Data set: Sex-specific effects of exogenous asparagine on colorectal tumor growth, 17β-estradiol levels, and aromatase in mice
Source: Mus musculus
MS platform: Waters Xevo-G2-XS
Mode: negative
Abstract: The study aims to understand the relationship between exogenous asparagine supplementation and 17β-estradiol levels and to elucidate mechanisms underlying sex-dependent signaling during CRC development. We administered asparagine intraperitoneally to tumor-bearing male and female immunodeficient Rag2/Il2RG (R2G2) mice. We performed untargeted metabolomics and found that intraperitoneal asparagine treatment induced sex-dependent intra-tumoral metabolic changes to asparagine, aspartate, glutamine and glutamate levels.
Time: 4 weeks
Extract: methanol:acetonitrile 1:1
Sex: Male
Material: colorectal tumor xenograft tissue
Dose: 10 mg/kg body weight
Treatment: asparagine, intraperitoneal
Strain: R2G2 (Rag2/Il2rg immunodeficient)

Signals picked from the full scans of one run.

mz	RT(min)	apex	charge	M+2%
201.024	2.95	1.1e3	-	-
588.327	2.96	1.2e3	1	-
792.524	2.96	1.1e3	-	-
776.547	2.96	9.2e2	-	-
490.330	2.96	9.5e3	1	-
228.006	2.96	1.8e3	-	-
558.331	2.96	8.8e2	1	37
568.360	2.97	5.3e3	1	-
199.169	2.97	3.0e3	-	-
582.377	2.97	2.9e3	-	-
254.014	2.97	1.2e3	-	-
437.170	2.97	2.0e3	1	-
514.305	2.97	1.7e3	1	-
410.148	2.97	1.5e3	1	-
905.519	2.97	1.4e3	-	-
790.501	2.97	1.2e3	1	-
556.319	2.97	9.6e2	1	-
824.539	2.97	9.2e2	-	-
538.350	2.98	7.0e3	1	-
255.232	2.98	2.7e3	-	-
567.346	2.98	2.7e3	-	-
766.493	2.98	1.4e3	-	-
830.499	2.98	1.0e3	-	-
178.049	2.99	5.3e3	1	-
832.512	2.99	3.8e3	-	-
488.313	2.99	3.5e3	1	-
837.547	2.99	3.3e3	-	-
869.551	2.99	2.7e3	1	-
907.532	3.00	3.9e3	1	-
867.533	3.00	1.8e3	1	-
838.556	3.00	6.2e3	1	-
578.343	3.00	2.1e3	1	-
943.507	3.00	1.3e3	1	57
723.495	3.00	1.3e3	1	-
925.598	3.00	9.3e2	-	-
564.328	3.01	4.0e3	1	-
158.081	3.01	2.6e3	-	-
908.530	3.01	2.3e3	-	-
871.565	3.01	1.7e3	1	-
372.212	3.01	1.1e3	-	-
